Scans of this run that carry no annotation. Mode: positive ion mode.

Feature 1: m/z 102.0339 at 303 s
# mz	Relative %
79.0184	100
88.0251	50
93.8912	43
97.0296	50

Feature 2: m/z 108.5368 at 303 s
# mz	Relative %
98.0134	20
98.5123	100
108.5396	39

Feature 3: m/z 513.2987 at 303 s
# mz	Relative %
135.1202	34
155.1440	47
162.0270	46
176.1653	59
177.1720	34
185.1315	34
293.9627	34
301.1708	50
317.1328	34
319.2071	41
350.2148	34
353.0293	39
410.2804	37
462.8627	34
474.4998	33
496.3320	50
498.9973	42
513.3010	100

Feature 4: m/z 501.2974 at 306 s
# mz	Relative %
116.0165	28
157.1164	30
162.0177	35
163.1155	35
163.1486	35
174.1369	29
189.1701	35
203.1817	29
204.9992	28
259.2064	28
306.2469	29
343.1602	34
385.2268	33
408.2658	36
453.1884	39
483.2833	34
484.2671	34
501.3004	100

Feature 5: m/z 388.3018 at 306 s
# mz	Relative %
80.9451	64
85.9826	25
125.0995	86
145.1557	27
157.0466	69
223.0558	44
247.0494	67
254.8814	64
261.1046	81
281.1737	75
295.1229	88
304.9467	62
306.9043	42
342.0122	78
345.2773	100
348.8696	80
385.3205	72
386.1951	69

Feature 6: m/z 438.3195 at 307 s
# mz	Relative %
132.8836	13
151.1148	11
179.1429	10
185.1398	8
197.1267	9
256.9677	9
257.1048	8
274.8562	9
324.0919	9
329.1505	9
338.1703	10
355.2181	15
402.9452	11
406.2841	15
417.2400	8
420.2891	9
423.2346	9
438.3186	100

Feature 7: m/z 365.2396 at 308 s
# mz	Relative %
135.0788	68
136.0718	25
229.1176	66
238.9708	71
284.9666	65
285.9541	19
308.6656	100
321.0677	29
344.2107	56
363.2397	69
365.2391	74

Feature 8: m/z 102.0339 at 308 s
# mz	Relative %
79.0162	60
84.9608	45
88.0247	100

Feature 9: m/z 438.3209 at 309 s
# mz	Relative %
173.1519	20
194.0876	32
201.1239	22
232.2151	31
233.1764	37
262.2171	38
285.0302	28
295.1023	46
302.9053	26
317.2036	22
342.9207	19
343.1195	37
370.8947	28
373.0034	29
386.9923	37
419.2480	26
422.3023	27
438.3223	100

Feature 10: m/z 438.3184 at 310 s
# mz	Relative %
99.0791	81
115.0741	69
119.0813	67
144.1043	71
153.1275	52
158.9656	62
161.1360	56
173.0746	61
173.1152	65
223.1001	64
237.0352	48
245.1281	44
330.1787	51
362.2547	52
398.2535	54
421.2977	61
431.8743	45
438.3165	100

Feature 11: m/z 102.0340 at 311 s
# mz	Relative %
79.0197	32
79.0638	6
88.0259	100
97.0275	44
100.0292	28

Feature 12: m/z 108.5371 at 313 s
# mz	Relative %
90.9520	23
91.0032	4
96.0085	100
98.5103	43
99.5288	36

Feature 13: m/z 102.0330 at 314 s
# mz	Relative %
88.0214	83
90.0160	20
97.0265	100
100.0307	78

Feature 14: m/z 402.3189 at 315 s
# mz	Relative %
84.9625	34
85.0303	41
140.0683	43
144.1050	50
198.1997	43
210.9592	41
217.1395	33
266.8503	32
301.0467	27
325.2378	32
326.2496	36
331.1259	29
338.1955	44
349.1591	33
361.1282	34
369.2769	31
387.2386	27
402.3218	100

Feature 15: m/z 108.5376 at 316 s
# mz	Relative %
87.0049	48
96.0065	52
97.5156	58
97.9642	62
98.5088	100
98.5203	48

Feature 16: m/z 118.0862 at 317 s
# mz	Relative %
98.3562	11
118.0872	100

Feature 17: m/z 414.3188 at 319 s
# mz	Relative %
85.0266	20
119.0856	22
145.0502	12
155.0871	18
161.1310	23
227.0878	22
235.2056	20
277.0023	24
281.9341	13
288.9062	22
300.0128	11
319.1965	17
331.2236	17
335.1862	12
353.1264	27
388.8795	10
409.1699	21
414.3236	100

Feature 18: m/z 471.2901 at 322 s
# mz	Relative %
79.8862	56
95.0816	46
162.0180	100
165.1275	44
202.1261	41
229.0423	35
240.1861	45
281.1403	37
281.1770	38
312.1960	45
333.2166	45
344.1994	37
353.1938	34
423.0995	39
436.2510	39
438.2478	40
454.2385	42
471.2915	92

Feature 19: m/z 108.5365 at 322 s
# mz	Relative %
76.1447	74
86.0065	68
87.0013	70
89.4210	55
98.0607	20
98.2872	13
98.5120	100
108.5355	33

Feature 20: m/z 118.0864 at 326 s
# mz	Relative %
100.0312	26
118.0887	100

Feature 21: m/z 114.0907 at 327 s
# mz	Relative %
78.6737	7
79.3593	4
84.5379	20
94.5435	24
97.9721	29
98.8695	20
114.0928	100

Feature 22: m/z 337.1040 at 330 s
# mz	Relative %
113.0445	83
135.0002	100
239.0874	37
248.8743	61
251.1627	42
257.1524	40
299.2696	31
335.2154	51

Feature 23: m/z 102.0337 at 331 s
# mz	Relative %
80.0195	49
87.9029	50
87.9999	18
88.0238	100
97.0273	27

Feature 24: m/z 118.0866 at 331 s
# mz	Relative %
106.0215	12
118.0865	100

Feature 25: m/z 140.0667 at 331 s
# mz	Relative %
85.9623	32
95.0448	21
97.0652	29
102.9684	30
114.0890	27
120.9827	43
121.9797	19
126.9698	22
140.0697	100

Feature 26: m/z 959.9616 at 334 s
# mz	Relative %
147.0466	37
153.0907	60
254.8717	45
335.1353	34
338.1042	51
367.9793	46
481.1091	42
484.7351	46
531.0383	60
535.1371	36
599.4291	41
660.1509	40
678.6926	45
743.6661	39
795.0440	53
811.8809	36
923.5596	36
959.9535	100

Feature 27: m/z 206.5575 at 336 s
# mz	Relative %
102.9693	43
105.0340	100
123.0887	42
127.0055	26
136.9683	41
162.9962	41
165.0431	53
178.9972	51
180.0067	44
181.1768	15
195.0482	85
197.0135	64
204.0522	52
204.8227	20

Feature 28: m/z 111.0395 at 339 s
# mz	Relative %
88.0259	100
99.0178	59
102.0293	70
111.0391	68

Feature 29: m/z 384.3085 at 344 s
# mz	Relative %
95.0874	39
107.0823	18
159.0759	24
184.0701	21
205.1927	26
210.9737	40
222.9013	26
247.2149	27
307.8765	18
310.2425	22
324.1525	23
325.2483	38
325.2737	34
343.1416	32
361.2756	19
361.3058	27
369.2740	22
384.3104	100

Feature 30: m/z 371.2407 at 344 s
# mz	Relative %
93.0686	34
147.0732	34
161.1310	31
198.8608	39
230.0693	29
242.1370	43
254.1772	29
255.2304	100
255.2654	30
275.1922	35
289.1664	37
327.3853	36
333.9354	35
353.1713	37
353.2236	31
369.1586	30
369.2847	28
371.2443	76

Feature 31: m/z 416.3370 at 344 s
# mz	Relative %
82.9443	47
90.9748	23
108.0452	33
121.0614	44
145.0574	40
169.0202	24
228.9189	30
256.9866	39
268.9295	27
271.1672	35
339.2456	33
339.9710	30
359.1213	31
371.2279	27
374.1407	29
387.1683	34
410.1839	29
416.3337	100

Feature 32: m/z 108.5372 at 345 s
# mz	Relative %
87.0049	37
95.0312	42
97.5161	100
98.5145	34
98.7311	12
99.5328	50

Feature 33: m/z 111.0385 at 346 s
# mz	Relative %
74.9747	48
87.0030	48
88.0240	100
96.0103	66
97.0310	40
99.0157	44
100.0351	65
102.0332	45
102.0835	5
107.0123	54

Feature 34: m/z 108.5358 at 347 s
# mz	Relative %
98.0114	100
98.9939	24
99.8820	86

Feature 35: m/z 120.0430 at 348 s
# mz	Relative %
84.9606	58
97.0318	100
97.9878	94
108.0058	18

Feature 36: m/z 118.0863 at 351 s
# mz	Relative %
115.4988	19
118.0865	100

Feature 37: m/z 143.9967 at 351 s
# mz	Relative %
84.9606	100
88.0221	48
91.9881	45
100.0331	53
103.9499	39
120.9804	43
143.9962	41

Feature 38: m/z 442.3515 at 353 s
# mz	Relative %
85.0300	43
103.9540	24
135.0787	18
144.1037	25
187.0080	19
217.0693	17
221.2275	17
254.1487	21
269.1349	19
269.1707	17
278.9047	17
283.2307	20
318.9373	19
337.1143	18
401.9996	23
422.1634	18
440.3642	22
442.3527	100

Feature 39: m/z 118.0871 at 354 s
# mz	Relative %
117.1003	19
118.0875	100

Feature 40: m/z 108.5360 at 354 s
# mz	Relative %
79.0144	85
87.0012	75
96.0065	100

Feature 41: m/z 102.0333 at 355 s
# mz	Relative %
79.0179	70
88.0246	86
96.9966	84
97.0303	100
100.0292	90

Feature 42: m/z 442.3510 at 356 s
# mz	Relative %
85.0294	10
97.1025	8
137.1266	13
179.1144	9
188.0045	9
204.1194	9
245.2281	11
285.1882	8
287.1521	11
312.8675	8
318.0010	13
357.1476	9
363.3055	12
398.0915	12
423.1797	11
427.1781	9
428.1853	9
442.3528	100

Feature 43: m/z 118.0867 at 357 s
# mz	Relative %
100.9979	18
118.0869	100

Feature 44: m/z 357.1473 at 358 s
# mz	Relative %
105.0343	35
119.0902	46
123.0757	35
130.0459	44
130.1638	30
142.9464	35
158.9709	52
163.0802	33
197.1519	31
213.0001	37
220.9293	31
223.1985	29
285.9845	46
290.0837	28
332.2017	35
333.2460	44
355.2108	42
357.1463	100

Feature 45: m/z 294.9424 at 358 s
# mz	Relative %
96.9733	30
97.0633	58
109.0748	100
119.0858	42
120.9916	77
167.1827	86
172.1387	66
226.9460	75
249.2135	59
261.2237	66
277.1815	51
277.2179	82
278.2051	53
293.2139	45
293.2786	88

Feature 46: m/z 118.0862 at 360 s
# mz	Relative %
117.0531	13
118.0861	100

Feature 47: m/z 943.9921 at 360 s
# mz	Relative %
118.0834	20
275.1989	22
302.8465	20
323.2369	21
337.2932	23
365.2312	21
455.2643	29
525.0952	24
537.3192	20
545.2790	30
552.2737	19
689.0954	20
831.2885	28
890.8505	21
926.0142	26
930.2537	26
941.7241	19
943.9907	100

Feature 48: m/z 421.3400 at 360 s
# mz	Relative %
97.9407	39
109.1099	47
125.1262	31
126.0529	40
192.1401	46
236.1670	44
273.1054	30
297.3126	30
304.8494	40
318.2753	61
341.2698	88
346.7600	42
353.1751	37
357.2590	34
363.3292	37
399.1747	38
405.1707	34
421.3348	100

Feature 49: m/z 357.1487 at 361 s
# mz	Relative %
80.9415	16
131.0429	23
138.9155	15
147.1190	28
150.8802	3
181.0831	22
201.8604	20
214.1503	18
256.8242	13
271.1182	18
297.1515	19
300.1541	27
321.2528	15
323.2190	16
323.3084	7
357.1500	100

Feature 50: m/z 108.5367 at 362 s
# mz	Relative %
88.0260	19
88.8335	23
97.0241	25
97.7696	7
98.5129	100
99.0079	25
99.5328	21

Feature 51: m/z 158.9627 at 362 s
# mz	Relative %
90.9767	100
97.9328	62
97.9663	57
126.0441	50
143.0842	74

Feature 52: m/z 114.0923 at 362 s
# mz	Relative %
114.0914	100
114.3949	12

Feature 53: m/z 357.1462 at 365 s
# mz	Relative %
90.9759	48
107.9420	52
111.0791	49
140.0026	5
163.0775	35
165.1046	47
220.9308	47
229.1598	42
235.9686	52
285.1982	51
293.2069	52
316.8995	43
321.1924	26
338.2361	21
339.2423	25
355.2331	34
357.1486	100

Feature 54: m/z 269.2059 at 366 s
# mz	Relative %
105.0332	42
125.1352	26
163.0649	27
207.0109	27
235.2028	27
245.9696	30
269.2099	100

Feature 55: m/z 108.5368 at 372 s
# mz	Relative %
87.0031	91
96.4844	5
97.5173	100
98.4667	34
98.5136	49
98.5515	22

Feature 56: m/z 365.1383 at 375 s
# mz	Relative %
218.1398	22
243.1002	24
251.0525	14
304.0310	22
349.7354	11
353.7695	22
363.1524	21
365.1413	100

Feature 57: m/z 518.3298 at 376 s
# mz	Relative %
139.1148	51
173.0788	100
193.0893	50
239.1398	44
280.9471	40
343.2303	50
345.0078	41
353.3733	42
356.8685	36
380.9043	42
384.8330	43
388.2450	53
421.3513	50
438.3728	46
439.3878	42
443.3315	50
462.3116	42
485.2017	51

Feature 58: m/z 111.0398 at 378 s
# mz	Relative %
87.0050	87
92.9824	43
97.0305	100
99.0060	62
102.0355	57

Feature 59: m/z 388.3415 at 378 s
# mz	Relative %
110.0736	29
132.1018	100
150.1243	38
167.0336	37
205.0592	53
283.2655	58
284.2591	20
285.2587	16
304.1247	20
325.2992	24
359.2385	23
364.0396	21
369.1934	16
371.1709	25
371.2015	17
386.1563	16
386.1953	26
388.3365	79

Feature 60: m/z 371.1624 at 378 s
# mz	Relative %
154.9288	19
179.0320	21
182.1147	22
223.0708	25
346.2201	23
371.1619	100

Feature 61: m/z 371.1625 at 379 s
# mz	Relative %
151.0219	13
191.1495	12
221.1154	19
255.2276	18
268.2539	16
272.1177	5
279.0777	15
304.8913	14
336.2829	14
344.2808	8
346.2126	16
353.1716	14
354.1249	5
369.2927	20
371.1620	100

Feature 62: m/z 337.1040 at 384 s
# mz	Relative %
80.1387	5
176.1997	23
193.5591	5
217.1427	12
273.4868	55
337.1049	100

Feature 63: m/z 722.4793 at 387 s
# mz	Relative %
123.0799	26
134.0871	28
311.2344	31
371.1692	100
374.1784	30
401.1552	27
407.2341	30
501.1136	27
528.1655	28
579.0374	27
583.2834	33
584.2825	28
621.1649	29
622.7415	32
669.4235	32
694.3868	28
719.3378	27
719.5373	28

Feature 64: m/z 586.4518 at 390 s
# mz	Relative %
177.1192	37
193.1196	35
244.0620	38
253.1389	47
292.0132	43
315.2419	56
333.2421	35
392.8060	49
409.1581	37
438.1730	39
471.9185	35
499.2110	36
507.2469	38
508.8331	42
517.0770	47
569.4366	40
584.4556	60
586.4538	100

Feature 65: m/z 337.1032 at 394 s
# mz	Relative %
115.1041	37
135.1042	16
187.1768	18
191.1797	26
207.1396	19
224.2420	21
234.9741	28
239.1029	13
259.0976	25
271.2002	26
279.0876	28
291.1680	21
303.2343	26
306.1491	26
306.9705	26
316.8817	31
335.2556	21
337.1066	100

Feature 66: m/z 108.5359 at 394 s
# mz	Relative %
97.5123	58
98.3582	23
98.5127	100
98.5279	59

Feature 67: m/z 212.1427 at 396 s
# mz	Relative %
82.0272	17
149.9416	23
170.1042	26
195.1139	43
199.0545	14
212.1456	100

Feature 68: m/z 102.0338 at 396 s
# mz	Relative %
79.0162	58
88.0251	80
97.0275	100
100.0333	57

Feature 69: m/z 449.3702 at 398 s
# mz	Relative %
126.0486	41
158.9633	45
169.0178	34
171.0605	38
226.9473	33
243.9131	41
254.1965	33
256.8786	39
319.2004	40
325.3422	55
346.3162	45
391.3670	71
401.1037	41
413.3146	36
434.1874	38
438.4937	52
447.3044	48
449.3643	100

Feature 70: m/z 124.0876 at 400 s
# mz	Relative %
100.0373	65
105.0026	55
124.0896	100

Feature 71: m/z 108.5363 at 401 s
# mz	Relative %
81.9373	48
98.0116	32
98.5117	100

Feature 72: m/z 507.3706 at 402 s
# mz	Relative %
85.1001	70
89.0617	87
99.1168	69
133.0849	100
133.1083	95
152.0866	88
221.1332	69
230.1510	71
252.1721	77
254.1395	70
272.1965	82
288.8492	70
295.6835	71
304.9018	72
353.9418	76
433.3181	69
490.3806	72
501.3344	96

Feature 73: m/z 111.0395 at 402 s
# mz	Relative %
88.0227	66
90.5261	51
91.8778	39
95.8061	52
98.5102	46
99.5121	48
99.5337	100
108.5418	66

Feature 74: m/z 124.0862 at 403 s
# mz	Relative %
91.3203	22
99.5309	100
100.0293	64
101.5321	85
106.9776	89
124.0892	70

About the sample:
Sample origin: Homo sapiens
MS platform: maXis
Clinical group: healthy
Method: C18 positive ESI, maXis Q-TOF
Treatment: no beauty products
Time: week 1.5
Material: skin swab, Armpit
Project: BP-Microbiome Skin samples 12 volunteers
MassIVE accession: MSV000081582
